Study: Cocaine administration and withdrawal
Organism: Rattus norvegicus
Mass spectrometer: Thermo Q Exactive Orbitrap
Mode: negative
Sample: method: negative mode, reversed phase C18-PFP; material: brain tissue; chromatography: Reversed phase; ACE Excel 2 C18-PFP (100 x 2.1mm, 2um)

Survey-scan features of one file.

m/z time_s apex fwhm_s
838.1 238 2.6e4 2
731.0 238 2.3e4 3
834.4 238 1.2e4 4
669.5 238 6.3e3 3
274.1 239 1.8e4 2
242.2 239 1.4e4 2
897.0 239 8.7e3 1
783.8 239 6.4e3 3
298.2 239 1.1e4 2
783.4 239 5.5e3 3
444.3 240 1.6e4 2
862.7 240 1.3e4 2
803.1 240 6.4e3 2
647.0 240 6.3e3 6
458.3 241 7.5e3 4
697.6 241 1.5e4 3
282.2 241 8.3e3 2
930.5 242 2.8e4 2
697.9 242 2.0e4 2
883.5 242 1.7e4 3
730.3 242 7.4e3 2
931.1 242 7.1e3 4
791.6 242 7.0e3 3
973.9 242 6.7e3 3
680.5 242 6.1e3 2
574.4 242 5.5e3 2
806.3 242 1.1e4 2
510.2 242 6.1e3 4
313.3 242 5.7e3 2
332.1 243 2.4e4 2
805.4 243 5.9e3 3
228.4 243 5.4e3 4
781.1 243 1.9e4 1
442.3 243 1.7e4 2
794.6 243 1.1e4 2
845.4 244 1.7e4 3
204.1 244 5.9e3 2
317.1 244 5.9e3 2
297.4 244 5.4e3 2
253.1 244 9.5e3 2
776.8 244 8.5e3 3
909.8 244 6.4e3 2
155.2 245 1.6e4 2
661.8 245 6.9e3 3
290.2 245 5.4e3 2
410.3 245 1.4e4 2
983.9 245 9.0e3 2
989.1 245 5.8e3 4
271.2 246 1.5e4 2
920.6 246 5.8e3 2
637.2 246 6.4e3 4
313.3 246 6.3e3 3
571.2 246 5.6e3 3
531.3 247 3.2e4 3
321.2 247 1.2e4 2
525.3 247 5.5e3 2
274.2 247 2.2e4 2
592.9 247 1.0e4 3
399.2 247 7.4e3 3
355.2 248 1.3e4 2
629.0 248 1.2e4 2
614.8 248 1.2e4 4
930.2 248 1.1e4 2
819.2 248 8.7e3 3
544.2 248 6.0e3 3
594.3 248 2.6e4 2
906.5 248 2.5e4 3
879.9 248 1.7e4 4
679.7 248 1.5e4 2
838.8 248 1.2e4 4
442.3 248 1.2e4 2
141.1 248 1.1e4 2
616.3 248 7.9e3 3
305.3 248 7.7e3 3
890.7 248 6.9e3 2
294.2 248 6.0e3 5
907.2 248 5.9e3 4
870.1 248 2.5e4 2
296.6 248 1.5e4 2
695.9 248 8.4e3 3
294.0 248 6.2e3 3
886.7 248 5.5e3 2
197.1 249 9.8e3 3
127.0 249 6.4e3 2
768.4 249 1.1e4 2
495.3 249 6.1e3 3
576.4 249 5.7e3 3
432.5 249 5.3e3 3
466.3 250 1.2e4 2
949.5 250 7.0e3 3
791.3 251 1.8e4 3
502.3 251 8.7e3 2
314.3 251 6.6e3 3
528.4 251 6.0e3 3
281.2 251 1.1e4 3
589.3 251 8.1e3 2
257.3 252 8.0e3 1
471.4 253 2.1e4 3
493.3 253 8.4e3 3
469.2 253 7.8e3 2
468.3 253 1.1e4 2
355.2 253 8.1e3 2
872.4 253 7.7e3 3
235.3 253 6.9e3 4
871.8 254 2.8e4 2
653.7 254 8.6e3 2
307.3 254 7.3e3 4
349.2 254 5.3e3 3
886.7 254 5.3e3 3
414.4 255 3.4e4 3
436.3 255 6.9e3 4
413.3 255 1.2e4 3
719.9 255 6.3e3 2
804.2 256 3.2e4 3
603.1 256 1.4e4 3
401.2 256 7.6e3 2
804.0 256 2.4e4 3
281.2 257 2.3e4 4
431.2 257 1.7e4 2
986.9 257 5.5e3 3
434.2 257 7.3e3 4
655.3 258 5.4e3 4
549.4 258 3.7e4 2
411.3 258 6.1e3 7
571.4 258 5.9e3 3
998.8 258 5.6e3 2
274.2 258 5.5e3 2
356.9 258 5.3e3 16
471.4 259 1.3e4 2
299.2 259 1.2e4 2
347.3 259 8.6e3 2
485.2 259 5.4e3 3
502.3 259 5.4e3 2
404.3 259 1.2e4 2
484.3 259 7.2e3 3
314.1 260 1.4e4 2
487.3 260 1.0e4 3
336.2 260 5.5e3 2
397.3 260 9.5e3 3
423.3 261 2.0e4 3
410.3 261 1.7e4 4
414.3 261 9.6e3 4
467.3 261 6.2e3 4
326.1 261 7.4e3 3
744.9 262 1.6e4 2
351.2 262 1.2e4 2
252.1 262 1.1e4 4
227.2 262 9.7e3 9
342.1 262 6.6e3 3
373.1 262 5.5e3 3
242.2 262 1.7e4 2
226.2 262 1.5e4 2
334.7 262 6.6e3 9
228.3 262 6.0e3 4
345.2 262 5.4e3 2
206.2 263 7.9e3 2
250.3 263 7.3e3 2
307.2 264 3.6e4 2
391.0 264 1.6e4 2
413.2 264 1.3e4 2
331.2 265 2.2e4 2
313.1 265 5.7e3 2
346.1 265 2.1e4 2
297.2 265 1.4e4 3
370.3 265 5.3e3 2
955.3 266 2.5e4 2
311.2 266 5.6e3 3
312.2 266 6.9e3 3
187.2 267 6.7e3 3
809.1 267 6.6e3 3
970.8 267 5.5e3 3
493.3 267 3.1e4 2
235.2 267 2.6e4 2
304.2 267 1.5e4 2
255.2 267 1.4e4 11
466.3 267 9.3e3 2
239.1 268 7.5e3 3
621.2 268 7.0e3 2
355.2 268 9.0e3 2
943.8 270 1.5e4 2
954.7 270 1.1e4 3
235.2 271 2.8e4 2
515.2 271 2.3e4 2
598.9 271 1.2e4 2
727.0 271 6.7e3 5
621.2 271 6.2e3 3
908.4 271 5.4e3 3
528.4 271 1.1e4 2
550.3 271 7.4e3 2
424.3 272 2.5e4 2
392.3 272 9.9e3 2
438.4 272 6.3e3 2
355.3 272 2.7e4 2
166.1 272 1.8e4 2
356.5 272 1.3e4 6
367.2 272 1.2e4 2
439.1 272 9.0e3 3
227.2 272 8.5e3 3
461.2 272 6.6e3 2
268.1 272 6.0e3 2
444.3 273 2.3e4 2
466.3 273 6.6e3 2
341.2 273 2.5e4 2
436.3 273 7.7e3 2
761.3 273 7.4e3 4
952.8 273 7.3e3 3
607.5 273 6.6e3 2
377.3 273 5.5e3 3
211.1 274 1.8e4 2
952.2 274 8.8e3 2
736.6 274 5.9e3 2
174.2 274 7.5e3 2
246.1 274 5.8e3 4
215.1 275 2.3e4 2
212.1 275 6.2e3 2
403.3 275 3.1e4 2
951.4 275 5.8e3 3
307.2 276 1.1e4 3
476.4 276 5.7e3 3
262.1 277 1.4e4 2
474.3 277 9.1e3 8
388.3 277 7.7e3 5
264.1 277 7.5e3 4
424.3 277 6.8e3 4
291.2 277 6.6e3 4
558.0 277 5.5e3 5
419.1 277 5.4e3 6
452.2 277 1.4e4 4
366.3 277 9.3e3 5
278.2 277 9.0e3 2
187.1 277 7.1e3 3
621.5 278 2.8e4 2
588.6 278 8.4e3 3
643.5 278 5.7e3 3
399.1 279 1.5e4 4
463.4 279 1.0e4 2
631.2 279 9.0e3 2
586.4 279 7.6e3 3
505.6 279 7.3e3 2
413.0 279 7.2e3 2
759.3 279 5.4e3 2
587.1 279 3.2e4 2
609.3 279 1.8e4 2
227.2 279 1.1e4 3
421.1 279 8.5e3 2
653.1 279 7.6e3 1
632.2 279 7.3e3 3
947.3 279 5.5e3 3
299.2 280 2.8e4 2
338.3 280 8.8e3 3
649.4 280 8.0e3 1
610.7 280 6.5e3 4
523.2 280 6.3e3 3
671.2 280 5.8e3 4
417.1 280 2.9e4 5
439.2 280 2.0e4 2
375.1 280 1.2e4 2
667.2 280 1.2e4 2
689.3 280 9.9e3 3
901.2 280 8.1e3 1
795.3 280 6.7e3 2
651.2 280 5.9e3 4
416.9 281 1.9e4 3
522.4 281 1.0e4 3
606.2 281 5.5e3 3
500.4 281 5.4e3 3
788.9 281 5.4e3 4
414.3 281 6.8e3 2
424.3 282 9.3e3 2
315.2 282 5.5e3 7
231.2 282 5.4e3 2
272.8 282 9.8e3 12
370.6 282 5.7e3 2
364.3 282 2.6e4 2
253.2 282 6.8e3 3
357.1 283 2.1e4 5
271.2 283 1.1e4 2
339.3 284 7.2e3 2
395.2 284 7.1e3 4
487.3 284 6.2e3 3
301.2 284 1.4e4 3
206.9 284 6.0e3 4
790.6 284 5.3e3 3
250.8 285 1.3e4 26
927.5 285 5.8e3 2
440.4 285 9.5e3 13
370.4 285 5.6e3 3
401.0 286 7.9e3 13
484.6 286 6.0e3 6
213.1 287 2.3e4 2
425.2 287 1.5e4 2
303.2 287 1.4e4 2
356.2 287 1.2e4 3
281.2 287 9.0e3 4
340.3 287 6.5e3 6
362.3 287 6.4e3 2
363.1 288 8.9e3 2
972.7 288 5.4e3 5
359.2 288 3.0e4 2
227.2 288 1.7e4 2
502.2 288 1.1e4 2
374.3 289 3.0e4 2
348.1 289 9.8e3 2
350.0 289 7.5e3 2
527.5 289 1.1e4 2
478.3 289 6.1e3 2
808.5 289 5.4e3 3
317.1 289 1.2e4 2
209.1 289 1.2e4 2
87.0 289 7.6e3 116
477.3 289 6.5e3 3
507.1 289 6.3e3 6
402.2 289 6.3e3 6
269.2 289 5.6e3 4
405.3 290 2.8e4 2
406.3 290 1.4e4 2
356.6 290 9.8e3 3
505.5 290 9.3e3 3
427.3 290 8.0e3 2
883.8 290 5.6e3 3
345.4 291 3.1e4 2
344.5 291 2.3e4 2
343.5 291 1.7e4 2
334.7 291 1.3e4 7
341.4 291 8.2e3 2
172.2 291 6.2e3 2
367.5 291 6.1e3 2
338.3 291 5.4e3 2
861.2 291 1.6e4 2
857.2 292 2.9e4 2
693.5 292 2.0e4 2
418.9 292 1.9e4 3
441.2 292 1.5e4 2
337.3 292 1.4e4 2
325.3 292 1.0e4 2
336.3 292 9.1e3 3
453.3 292 8.6e3 2
322.3 292 7.0e3 2
749.8 292 5.8e3 2
335.4 292 2.1e4 2
239.2 292 1.1e4 2
762.4 292 5.3e3 3
287.3 293 2.7e4 2
431.3 293 1.0e4 2
861.5 293 8.8e3 7
392.5 293 6.2e3 3
455.4 293 2.0e4 2
348.2 293 1.1e4 2
383.3 293 7.9e3 2
416.3 293 7.7e3 2
386.3 293 6.8e3 2
477.4 293 6.0e3 3
180.2 293 6.0e3 2
481.1 294 1.5e4 2
357.1 294 9.5e3 5
491.3 294 7.9e3 2
967.1 294 5.4e3 2
229.1 294 3.5e4 2
380.3 294 2.1e4 2
943.4 294 1.0e4 2
298.3 294 7.6e3 4
886.9 294 7.2e3 2
746.2 294 5.5e3 2
547.2 294 5.5e3 2
381.2 294 3.4e4 2
236.1 294 2.8e4 2
187.3 294 2.1e4 2
379.4 294 1.0e4 2
307.1 294 1.0e4 3
950.5 294 9.0e3 3
282.3 294 8.2e3 3
351.1 294 7.3e3 2
334.4 294 7.0e3 4
302.3 294 5.9e3 3
972.1 294 5.6e3 3
378.4 294 5.4e3 6
335.2 295 1.4e4 5
810.8 295 1.2e4 4
281.2 295 1.2e4 2
958.9 295 1.0e4 2
286.7 295 7.0e3 4
462.7 295 6.3e3 2
559.5 295 6.2e3 4
311.2 295 2.2e4 6
183.1 295 1.6e4 2
433.4 295 1.4e4 2
563.3 295 7.1e3 2
911.1 295 6.0e3 3
390.1 295 5.5e3 5
297.2 296 2.7e4 2
535.4 296 1.3e4 3
964.4 296 1.2e4 1
483.2 296 9.5e3 3
376.3 296 3.1e4 2
299.2 296 7.3e3 3
390.6 296 6.8e3 7
565.2 296 6.2e3 2
250.3 296 1.5e4 3
253.2 297 1.9e4 2
309.3 297 1.1e4 6
